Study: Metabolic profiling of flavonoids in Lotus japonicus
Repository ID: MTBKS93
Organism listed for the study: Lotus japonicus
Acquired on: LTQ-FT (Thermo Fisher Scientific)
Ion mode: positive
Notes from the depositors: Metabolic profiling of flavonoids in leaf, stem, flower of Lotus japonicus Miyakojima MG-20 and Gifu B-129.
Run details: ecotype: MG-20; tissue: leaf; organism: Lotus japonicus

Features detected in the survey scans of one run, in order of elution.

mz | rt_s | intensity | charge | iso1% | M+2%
376.038 | 1424 | 5.6e4 | - | - | -
279.156 | 1424 | 6.4e4 | - | - | -
266.232 | 1425 | 2.8e4 | - | - | -
1186.276 | 1425 | 1.3e4 | - | - | -
810.395 | 1425 | 5.0e4 | - | - | -
712.770 | 1426 | 2.4e4 | - | - | -
271.188 | 1426 | 1.7e4 | - | - | -
1185.607 | 1427 | 2.0e4 | - | - | -
889.708 | 1428 | 8.5e4 | 2 | 56 | -
889.207 | 1428 | 4.2e4 | - | - | -
249.206 | 1428 | 3.5e4 | - | - | -
508.693 | 1428 | 2.6e4 | - | - | -
355.985 | 1428 | 2.2e4 | - | - | -
724.550 | 1428 | 1.6e4 | - | - | -
355.884 | 1429 | 2.0e4 | - | - | -
594.142 | 1429 | 1.9e4 | - | - | -
356.085 | 1429 | 1.6e4 | - | - | -
1101.655 | 1430 | 1.5e4 | - | - | -
889.457 | 1430 | 9.1e4 | 2 | 81 | -
593.976 | 1430 | 2.8e4 | - | - | -
719.356 | 1430 | 1.4e4 | - | - | -
712.970 | 1430 | 1.4e4 | - | - | -
636.994 | 1431 | 1.8e4 | - | - | -
593.140 | 1431 | 9.3e4 | - | - | -
818.981 | 1431 | 2.4e4 | - | - | -
1185.273 | 1431 | 1.3e4 | - | - | -
593.809 | 1432 | 6.3e4 | - | - | -
376.038 | 1432 | 5.7e4 | - | - | -
279.157 | 1434 | 5.8e4 | - | - | -
508.690 | 1435 | 2.3e4 | - | - | -
249.206 | 1435 | 2.9e4 | - | - | -
380.032 | 1435 | 2.2e4 | - | - | -
1185.940 | 1437 | 3.1e4 | - | - | -
561.832 | 1437 | 2.2e4 | - | - | -
609.269 | 1437 | 1.5e4 | - | - | -
266.232 | 1438 | 3.0e4 | - | - | -
1119.683 | 1439 | 1.3e4 | - | - | -
378.035 | 1440 | 5.8e4 | 1 | 19 | -
376.038 | 1441 | 6.0e4 | - | - | -
266.232 | 1442 | 3.6e4 | - | - | -
249.206 | 1442 | 3.1e4 | - | - | -
1101.655 | 1443 | 2.4e4 | - | - | -
559.362 | 1444 | 2.6e4 | 2 | 62 | -
550.848 | 1444 | 1.9e4 | - | - | -
607.264 | 1444 | 1.9e4 | - | - | -
1159.748 | 1445 | 8.7e4 | 1 | 81 | 32
266.232 | 1445 | 4.0e4 | 1 | 14 | -
277.139 | 1445 | 2.0e4 | - | - | -
1104.704 | 1445 | 1.5e4 | - | - | -
235.180 | 1445 | 1.3e4 | - | - | -
810.387 | 1446 | 4.8e4 | - | - | -
271.188 | 1446 | 1.4e4 | - | - | -
279.152 | 1447 | 6.0e4 | - | - | -
794.156 | 1447 | 3.5e4 | - | - | -
1057.531 | 1447 | 2.6e4 | - | - | -
249.206 | 1447 | 2.9e4 | - | - | -
529.607 | 1448 | 3.7e4 | - | - | -
570.327 | 1449 | 6.1e4 | - | - | -
814.965 | 1449 | 1.8e4 | - | - | -
793.656 | 1450 | 6.9e4 | - | - | -
529.440 | 1450 | 4.9e4 | - | - | -
529.106 | 1450 | 2.9e4 | - | - | -
635.728 | 1450 | 1.5e4 | - | - | -
529.774 | 1450 | 1.3e4 | - | - | -
812.989 | 1451 | 2.3e4 | - | - | -
793.405 | 1451 | 6.9e4 | 2 | 49 | -
635.327 | 1451 | 5.6e4 | - | - | -
793.155 | 1451 | 4.1e4 | - | - | -
634.725 | 1452 | 6.8e4 | - | - | -
635.527 | 1452 | 4.5e4 | - | - | -
249.206 | 1452 | 3.3e4 | - | - | -
260.113 | 1452 | 1.4e4 | - | - | -
529.273 | 1453 | 5.4e4 | - | - | -
948.939 | 1453 | 1.3e4 | 2 | 86 | -
1123.638 | 1454 | 4.7e4 | - | - | -
271.188 | 1454 | 1.7e4 | - | - | -
378.035 | 1455 | 5.6e4 | - | - | -
570.312 | 1456 | 7.2e4 | - | - | -
610.271 | 1456 | 6.1e4 | - | - | -
249.206 | 1457 | 3.0e4 | - | - | -
378.035 | 1459 | 4.8e4 | - | - | -
266.232 | 1459 | 2.9e4 | - | - | -
795.195 | 1459 | 1.3e4 | - | - | -
1140.608 | 1459 | 4.4e4 | 1 | 51 | -
529.610 | 1460 | 8.6e4 | - | - | -
773.213 | 1461 | 5.7e4 | 1 | 35 | -
635.527 | 1462 | 2.8e4 | - | - | -
376.038 | 1464 | 5.3e4 | - | - | -
266.232 | 1465 | 2.8e4 | - | - | -
559.362 | 1465 | 1.3e4 | - | - | -
271.188 | 1469 | 1.8e4 | - | - | -
610.268 | 1471 | 3.9e4 | - | - | -
376.038 | 1471 | 5.1e4 | - | - | -
249.206 | 1473 | 3.1e4 | - | - | -
1140.616 | 1476 | 4.1e4 | - | - | -
378.035 | 1477 | 5.5e4 | - | - | -
379.886 | 1478 | 5.0e4 | - | - | -
551.857 | 1478 | 1.6e4 | - | - | -
610.273 | 1480 | 6.8e4 | - | - | -
266.232 | 1480 | 2.7e4 | - | - | -
